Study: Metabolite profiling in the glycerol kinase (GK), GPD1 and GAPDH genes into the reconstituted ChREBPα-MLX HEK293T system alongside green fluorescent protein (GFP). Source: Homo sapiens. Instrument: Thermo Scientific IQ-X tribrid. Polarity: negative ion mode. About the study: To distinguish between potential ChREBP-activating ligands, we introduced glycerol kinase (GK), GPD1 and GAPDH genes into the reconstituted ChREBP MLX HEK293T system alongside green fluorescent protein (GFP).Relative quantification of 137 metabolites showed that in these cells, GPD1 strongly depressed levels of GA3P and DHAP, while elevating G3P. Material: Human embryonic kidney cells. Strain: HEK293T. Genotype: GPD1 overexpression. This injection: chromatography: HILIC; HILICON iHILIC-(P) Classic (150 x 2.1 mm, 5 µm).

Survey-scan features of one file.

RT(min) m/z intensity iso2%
10.51 251.470 4.7e5 -
10.53 204.034 3.3e5 -
10.56 248.023 2.9e5 4
10.61 464.098 3.4e5 4
10.61 306.076 2.6e5 4
10.64 94.981 7.9e5 -
10.64 422.087 2.5e5 -
10.67 96.970 5.5e5 -
10.77 579.026 7.6e5 5
10.82 94.981 9.1e5 -
10.85 89.024 3.7e6 -
10.88 145.014 8.0e5 1
10.88 233.030 7.5e5 2
10.88 101.024 2.6e5 -
10.90 96.970 4.8e5 -
10.93 112.052 6.7e5 -
10.96 521.983 1.2e6 3
10.96 543.953 7.6e5 15
10.96 271.473 3.4e5 -
11.01 88.041 3.5e5 -
11.17 194.906 2.7e5 -
11.22 89.024 3.8e6 1
11.25 114.056 5.1e5 -
11.27 128.035 7.4e5 -
11.38 114.056 5.3e5 -
11.41 112.052 6.7e5 -
11.41 96.970 4.8e5 -
11.49 94.981 1.1e6 -
11.62 320.062 8.7e6 2
11.62 302.051 8.2e6 2
11.62 240.051 1.5e6 1
11.62 159.527 7.5e5 -
11.62 111.009 3.1e5 -
11.64 89.024 4.2e6 -
11.64 128.035 8.6e5 -
11.69 191.020 1.4e6 1
11.77 96.970 4.3e5 -
11.85 114.056 5.1e5 -
11.96 88.040 3.3e5 -
12.06 89.024 3.7e6 -
12.09 112.052 6.9e5 -
12.23 112.052 7.0e5 -
12.28 88.040 3.1e5 -
12.31 128.035 6.8e5 -
12.31 114.056 4.9e5 -
12.33 89.024 3.6e6 -
12.33 96.970 3.9e5 -
12.39 191.019 7.8e5 -
12.39 238.891 7.1e5 -
12.39 194.906 2.7e5 -
12.44 112.052 6.5e5 -
12.47 128.035 6.5e5 -
12.60 145.098 5.8e6 -
12.68 89.024 3.3e6 -
12.81 112.052 6.9e5 -
12.86 88.040 3.0e5 -
12.89 114.056 4.7e5 -
12.97 112.052 6.9e5 -
12.97 128.035 6.3e5 -
12.99 173.104 7.1e5 -
13.05 112.052 6.9e5 -
13.18 89.024 3.6e6 -
13.18 96.970 3.3e5 -
13.18 88.040 2.8e5 -
13.21 94.980 1.2e6 -
13.21 114.056 4.6e5 -
13.39 112.052 7.1e5 -
13.45 88.040 3.0e5 -
13.69 128.035 5.8e5 -
13.74 89.024 3.5e6 -
13.85 112.052 7.3e5 -
13.85 88.040 3.1e5 -
13.90 112.052 6.9e5 -
14.17 112.052 7.0e5 -
14.20 89.024 3.5e6 -
14.20 128.035 5.6e5 -
14.23 114.056 4.4e5 -
14.39 89.024 3.4e6 -
14.39 128.035 5.4e5 -
14.50 128.035 5.1e5 -
14.50 116.959 3.1e5 1
14.66 112.052 6.9e5 -
14.66 116.960 3.5e5 -
14.92 718.760 3.8e5 2
14.92 632.792 2.6e5 -
14.95 228.932 5.4e6 1
14.95 162.960 4.5e6 1
14.95 122.968 3.6e6 -
14.95 334.896 3.4e6 2
14.95 188.939 3.3e6 1
14.95 400.868 3.0e6 2
14.95 100.986 2.5e6 -
14.95 268.924 2.0e6 2
14.95 166.957 1.7e6 -
14.95 347.886 1.5e6 -
14.95 367.882 1.3e6 -
14.95 440.860 1.1e6 2
14.95 612.796 8.0e5 3
14.95 506.832 7.4e5 3
14.95 546.824 5.3e5 3
